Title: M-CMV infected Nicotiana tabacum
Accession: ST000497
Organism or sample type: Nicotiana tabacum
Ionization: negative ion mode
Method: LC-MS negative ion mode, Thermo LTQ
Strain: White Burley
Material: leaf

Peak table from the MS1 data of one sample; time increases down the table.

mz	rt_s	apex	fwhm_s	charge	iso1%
284.3	248	1.7e3	4	-	-
635.6	248	1.5e3	3	-	-
311.2	248	1.1e3	3	-	-
624.5	248	1.0e3	13	-	-
412.4	248	1.0e3	2	-	-
353.3	248	1.0e3	4	-	-
463.3	248	9.1e2	9	-	-
325.3	249	5.1e3	5	-	-
681.7	249	1.2e3	3	-	-
733.2	249	2.5e3	2	1	40
357.3	249	1.7e3	3	1	32
218.0	249	1.5e3	3	-	-
334.9	249	1.2e3	7	-	-
439.4	249	1.2e3	2	-	-
724.5	249	1.1e3	3	-	-
569.2	249	1.0e3	8	1	44
449.3	250	4.7e3	6	-	-
204.1	250	4.1e3	3	-	-
316.3	250	2.9e3	3	-	-
833.4	250	2.0e3	3	-	-
827.6	250	1.7e3	3	1	55
965.3	250	1.3e3	6	-	-
999.5	250	9.4e2	5	-	-
432.9	250	4.3e3	3	-	-
341.0	250	3.4e3	3	-	-
317.4	250	3.2e3	3	-	-
535.5	250	2.2e3	3	-	-
315.2	250	2.0e3	2	-	-
694.5	250	1.4e3	2	-	-
661.1	250	1.3e3	3	-	-
402.3	250	1.2e3	3	-	-
741.5	250	1.1e3	5	-	-
653.1	250	8.8e2	3	-	-
411.0	250	6.9e3	3	1	24
657.0	250	4.3e3	3	-	-
678.4	250	4.1e3	3	-	-
365.0	250	3.2e3	3	-	-
393.3	250	1.7e3	3	-	-
693.5	250	1.6e3	2	-	-
426.8	250	1.4e3	3	-	-
